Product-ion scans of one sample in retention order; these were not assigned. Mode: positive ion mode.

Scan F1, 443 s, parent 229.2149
103.0753 67
124.0131 51
137.0992 64
158.9675 54
172.8919 51
182.0171 60
184.8881 43
193.1558 79
209.1798 74
212.1640 67
212.2132 65
227.2608 100

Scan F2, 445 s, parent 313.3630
149.0550 36
183.9854 21
201.0957 59
246.8663 52
285.2101 46
309.9949 36
311.7741 53
313.3657 100

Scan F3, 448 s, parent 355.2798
102.0473 15
126.0740 17
135.0768 13
139.1130 14
159.1189 14
169.1309 14
223.1004 17
226.8859 15
297.2776 17
313.2962 30
315.0544 16
331.3045 49
333.3074 14
336.3958 20
342.2620 15
344.1646 14
353.2644 15
355.2804 100

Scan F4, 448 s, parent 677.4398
184.8854 80
336.9181 50
337.1117 52
371.2210 86
388.8704 84
405.9345 80
406.9496 80
440.8860 52
456.8289 59
471.3294 75
590.9753 61
610.0599 68
630.0322 70
635.3689 100
635.6800 82
639.3435 63
662.3494 91
675.4758 80

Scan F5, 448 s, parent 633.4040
158.9608 25
226.9471 27
270.8740 33
337.1081 30
424.8857 27
493.0053 43
498.8782 28
544.0403 29
566.8694 34
593.8771 34
596.3436 33
616.4328 34
619.5797 42
620.8436 29
630.3719 25
631.2517 28
631.3817 37
633.4095 100

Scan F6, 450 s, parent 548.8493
115.9585 61
263.1401 86
269.8723 66
283.2803 84
296.2282 100
365.1367 54
462.8036 57
474.0205 55
500.8669 64
504.8928 46
528.3658 39
536.9834 71
537.3616 57
544.5368 61
548.8419 91

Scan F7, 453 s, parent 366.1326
88.9720 27
132.1619 54
192.9496 49
226.9069 39
226.9639 26
227.0268 33
258.8605 55
281.1039 30
294.9828 26
321.1173 23
324.3245 52
328.2000 38
329.0948 48
350.2579 39
357.1190 54
363.1623 29
363.2268 66
366.1331 100

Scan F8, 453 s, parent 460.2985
135.0005 17
218.1517 16
235.1199 15
255.9452 16
265.0617 15
286.2934 14
299.1647 17
320.1765 16
326.8997 17
339.3264 28
340.9231 16
351.2384 19
390.8394 19
399.2773 24
403.2003 16
457.3270 17
457.8208 15
460.3008 100

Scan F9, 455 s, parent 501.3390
207.0980 21
226.9500 83
252.8722 32
259.0880 32
260.8884 27
284.0314 27
294.9521 27
296.8729 30
320.8570 37
362.9121 22
364.9397 25
367.1711 21
384.6665 22
404.1520 34
430.2566 24
475.9860 34
499.3452 32
501.3383 100

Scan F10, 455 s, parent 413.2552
204.9639 64
226.9519 64
280.8904 58
287.7264 9
299.1991 58
353.2817 68
357.2583 58
372.0729 55
405.1930 48
410.3979 67
411.2895 41
413.2609 100

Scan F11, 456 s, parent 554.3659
156.9497 13
223.0916 11
311.2964 14
329.2611 10
402.7969 14
429.2747 10
523.8925 11
528.9935 15
532.1752 10
533.9904 12
543.3702 15
543.8751 12
551.5966 12
551.8585 12
551.8938 13
552.3767 11
552.7892 11
554.3700 100

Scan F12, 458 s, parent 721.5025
351.9813 12
352.8444 11
365.1380 13
365.9825 11
377.1929 9
445.3484 9
462.2907 12
515.8693 12
517.3260 11
546.2854 12
605.8890 12
622.3973 14
624.3901 12
637.7447 12
705.5847 13
718.9331 12
719.9528 9
721.5112 100

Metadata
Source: Homo sapiens
Acquired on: maXis
Study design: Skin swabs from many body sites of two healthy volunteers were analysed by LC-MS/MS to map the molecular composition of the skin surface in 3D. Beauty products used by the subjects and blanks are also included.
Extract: ethanol-water (1:1)
Clinical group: healthy
Method: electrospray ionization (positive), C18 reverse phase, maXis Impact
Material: skin swab
Data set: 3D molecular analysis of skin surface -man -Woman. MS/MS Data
